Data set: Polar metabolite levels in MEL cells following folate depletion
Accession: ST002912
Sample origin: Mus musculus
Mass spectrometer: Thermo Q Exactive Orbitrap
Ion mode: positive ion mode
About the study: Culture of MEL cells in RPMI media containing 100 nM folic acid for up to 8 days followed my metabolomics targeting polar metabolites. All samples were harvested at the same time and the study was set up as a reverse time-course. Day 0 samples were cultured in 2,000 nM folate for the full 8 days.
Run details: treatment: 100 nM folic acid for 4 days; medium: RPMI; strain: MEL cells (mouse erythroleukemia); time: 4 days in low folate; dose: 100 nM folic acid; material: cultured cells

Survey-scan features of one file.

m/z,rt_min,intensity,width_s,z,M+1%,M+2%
141.006,8.53,1.4e5,16,-,-,-
90.055,8.53,1.2e5,16,-,-,-
218.042,8.53,1.1e5,11,-,-,-
246.073,8.53,1.1e5,11,-,-,-
289.048,8.53,1.1e5,23,-,-,-
146.027,8.53,1.0e5,16,-,-,-
140.995,8.53,7.9e4,9,-,-,-
160.181,8.53,7.5e4,65,-,-,-
419.213,8.53,6.5e4,12,-,-,-
254.083,8.53,5.8e4,11,-,-,-
284.197,8.55,7.3e5,62,1,15,-
286.117,8.55,1.0e5,21,-,-,-
267.072,8.55,9.2e4,25,-,-,-
214.032,8.57,5.1e5,58,-,-,-
194.085,8.57,3.9e5,34,-,-,-
174.087,8.57,3.5e5,14,-,-,-
257.153,8.57,3.4e5,6,-,-,-
395.159,8.57,2.4e5,7,1,16,-
405.198,8.57,2.0e5,10,1,23,-
139.050,8.57,1.5e5,76,-,-,-
190.071,8.57,1.5e5,9,-,-,-
375.187,8.57,1.4e5,11,-,-,-
235.092,8.57,1.4e5,23,-,-,-
352.117,8.57,1.2e5,11,-,-,-
245.233,8.57,1.1e5,67,-,-,-
212.104,8.57,9.8e4,11,-,-,-
252.118,8.57,8.6e4,21,-,-,-
295.113,8.57,7.8e4,10,-,-,-
474.255,8.57,7.7e4,9,-,-,-
244.118,8.57,7.6e4,55,-,-,-
787.603,8.57,7.4e4,23,-,-,-
152.057,8.57,7.1e4,9,-,-,-
269.211,8.57,6.2e4,69,-,-,-
270.119,8.57,6.1e4,14,-,-,-
260.171,8.59,5.5e5,11,-,-,-
264.118,8.59,8.7e4,9,-,-,-
275.135,8.59,5.9e4,16,-,-,-
192.087,8.61,4.0e5,11,-,-,-
247.092,8.61,3.5e5,14,-,-,-
350.101,8.61,3.0e5,9,1,13,-
258.044,8.61,2.6e5,7,-,-,-
375.198,8.61,2.5e5,19,-,-,-
248.016,8.61,1.9e5,11,-,-,-
236.113,8.61,1.8e5,11,-,-,-
358.043,8.61,1.8e5,13,-,-,-
230.990,8.61,1.7e5,7,-,-,-
285.083,8.61,1.6e5,17,-,-,-
137.046,8.61,1.6e5,16,-,-,-
218.048,8.61,1.5e5,18,-,-,-
359.092,8.61,1.3e5,8,-,-,-
80.948,8.61,1.3e5,16,-,-,-
286.076,8.61,1.2e5,5,-,-,-
282.118,8.61,1.0e5,11,-,-,-
344.206,8.61,9.6e4,31,-,-,-
236.058,8.61,9.4e4,23,-,-,-
340.248,8.61,8.4e4,8,-,-,-
174.076,8.61,7.2e4,21,-,-,-
194.010,8.61,7.2e4,14,-,-,-
189.051,8.61,6.9e4,9,-,-,-
680.478,8.61,6.9e4,48,-,-,-
178.071,8.61,6.6e4,9,-,-,-
98.096,8.61,5.9e4,9,-,-,-
313.983,8.62,2.7e5,11,-,-,-
280.065,8.62,8.8e4,11,-,-,-
341.081,8.62,7.9e4,7,-,-,-
256.102,8.62,6.9e4,9,-,-,-
257.048,8.62,6.8e4,6,-,-,-
313.038,8.62,6.3e4,9,-,-,-
175.043,8.64,7.0e5,16,-,-,-
401.214,8.64,5.7e5,19,1,15,-
322.106,8.64,5.1e5,10,1,15,-
191.066,8.64,4.2e5,25,-,-,-
144.029,8.64,2.7e5,16,-,-,-
229.081,8.64,2.3e5,16,-,-,-
332.045,8.64,1.5e5,10,-,-,-
248.113,8.64,1.3e5,14,-,-,-
231.097,8.64,1.1e5,21,-,-,-
212.087,8.64,1.0e5,11,-,-,-
313.050,8.64,9.7e4,11,-,-,-
312.987,8.64,7.3e4,9,-,-,-
170.958,8.64,7.2e4,11,-,-,-
270.064,8.64,7.0e4,11,-,-,-
392.012,8.64,6.5e4,11,-,-,-
314.034,8.66,2.5e5,13,-,-,-
346.124,8.66,1.6e5,11,-,-,-
408.079,8.66,7.4e4,11,-,-,-
148.060,8.68,7.8e5,18,-,-,-
193.054,8.68,4.7e5,16,1,20,-
265.139,8.68,2.5e5,15,-,-,-
230.113,8.68,2.5e5,16,-,-,-
191.103,8.68,1.9e5,11,-,-,-
215.066,8.68,1.5e5,14,-,-,-
219.061,8.68,1.3e5,14,-,-,-
128.034,8.68,1.3e5,14,-,-,-
314.084,8.68,1.3e5,15,-,-,-
226.056,8.68,1.2e5,9,-,-,-
234.108,8.68,7.7e4,14,-,-,-
722.016,8.68,7.3e4,9,-,-,-
196.007,8.68,7.1e4,9,-,-,-
222.030,8.68,6.6e4,9,-,-,-
337.160,8.70,4.8e5,14,1,13,-
360.140,8.70,3.9e5,14,-,-,-
439.218,8.70,7.2e4,11,-,-,-
330.102,8.72,6.5e5,12,1,12,-
181.038,8.72,3.4e5,14,-,-,-
718.021,8.72,1.9e5,14,-,-,-
329.105,8.72,1.8e5,12,-,-,-
380.048,8.72,1.5e5,10,-,-,-
343.005,8.72,1.4e5,15,-,-,-
129.018,8.72,1.1e5,9,-,-,-
176.044,8.72,1.1e5,11,-,-,-
474.104,8.72,1.1e5,10,-,-,-
386.146,8.72,1.1e5,9,-,-,-
328.113,8.72,8.2e4,10,-,-,-
336.326,8.72,7.6e4,21,-,-,-
290.002,8.72,7.5e4,5,-,-,-
140.034,8.72,7.4e4,9,-,-,-
309.094,8.72,7.1e4,16,-,-,-
296.023,8.72,6.4e4,9,-,-,-
256.821,8.72,6.2e4,5,-,-,-
426.140,8.72,5.6e4,7,-,-,-
301.074,8.74,5.0e5,11,-,-,-
269.976,8.74,1.4e5,7,-,-,-
414.177,8.74,7.7e4,9,-,-,-
398.109,8.74,7.6e4,9,-,-,-
224.093,8.76,6.8e5,9,-,-,-
292.102,8.76,6.5e5,16,1,10,-
228.071,8.76,6.4e5,14,-,-,-
721.054,8.76,5.6e5,16,-,-,-
147.029,8.76,4.2e5,9,-,-,-
79.229,8.76,3.0e5,14,-,-,-
207.098,8.76,2.5e5,9,-,-,-
607.059,8.76,2.3e5,11,-,-,-
173.056,8.76,2.3e5,16,-,-,-
658.066,8.76,2.2e5,9,-,-,-
207.061,8.76,2.1e5,23,-,-,-
157.013,8.76,1.9e5,11,-,-,-
152.983,8.76,1.8e5,18,-,-,-
223.097,8.76,1.6e5,11,-,-,-
339.139,8.76,1.5e5,12,-,-,-
603.065,8.76,1.4e5,9,-,-,-
176.055,8.76,1.4e5,11,-,-,-
156.984,8.76,1.3e5,18,-,-,-
230.047,8.76,1.2e5,9,-,-,-
168.961,8.76,1.1e5,16,-,-,-
452.045,8.76,9.6e4,7,-,-,-
416.225,8.76,8.1e4,9,-,-,-
361.143,8.76,8.0e4,11,-,-,-
337.050,8.76,7.9e4,7,-,-,-
311.116,8.76,7.9e4,7,-,-,-
378.055,8.76,7.3e4,7,-,-,-
311.185,8.76,6.1e4,18,-,-,-
458.236,8.76,6.0e4,14,-,-,-
412.105,8.76,5.6e4,7,-,-,-
267.195,8.76,5.6e4,5,-,-,-
358.170,8.78,9.8e4,6,-,-,-
310.310,8.78,6.4e4,16,-,-,-
162.076,8.80,7.2e5,9,-,-,-
85.028,8.80,6.5e5,9,-,-,-
122.027,8.80,6.5e5,9,-,-,-
393.049,8.80,6.4e5,11,-,-,-
332.146,8.80,6.1e5,12,1,12,-
127.039,8.80,6.0e5,9,-,-,-
316.055,8.80,5.0e5,9,-,-,-
163.060,8.80,4.9e5,9,-,-,-
111.008,8.80,4.4e5,16,-,-,-
144.065,8.80,3.9e5,14,-,-,-
552.059,8.80,3.5e5,11,-,-,-
289.041,8.80,3.1e5,11,-,-,-
79.007,8.80,2.7e5,14,-,-,-
344.041,8.80,2.2e5,14,-,-,-
115.957,8.80,2.1e5,18,-,-,-
311.090,8.80,2.0e5,9,-,-,-
97.028,8.80,1.9e5,9,-,-,-
381.115,8.80,1.3e5,9,-,-,-
345.002,8.80,1.3e5,5,-,-,-
339.047,8.80,1.2e5,8,-,-,-
430.229,8.80,7.4e4,7,-,-,-
391.053,8.83,7.3e5,14,-,-,-
86.096,8.83,6.8e5,9,-,-,-
330.139,8.83,6.7e5,11,-,-,-
414.064,8.83,6.1e5,6,-,-,-
389.056,8.83,4.6e5,10,-,-,-
450.047,8.83,4.6e5,10,-,-,-
270.093,8.83,4.0e5,7,-,-,-
107.065,8.83,2.9e5,9,-,-,-
270.110,8.83,2.8e5,10,-,-,-
720.019,8.83,2.4e5,18,-,-,-
318.053,8.83,2.3e5,9,-,-,-
466.057,8.83,2.2e5,6,-,-,-
335.094,8.83,1.7e5,5,-,-,-
518.038,8.85,4.8e5,8,-,-,-
459.126,8.85,2.2e5,7,-,-,-
251.124,8.87,6.5e5,17,-,-,-
71.073,8.87,5.2e5,11,-,-,-
164.091,8.87,4.6e5,14,-,-,-
549.136,8.87,4.0e5,17,-,-,-
154.045,8.87,3.7e5,29,-,-,-
447.050,8.87,3.5e5,7,-,-,-
454.144,8.87,3.3e5,7,-,-,-
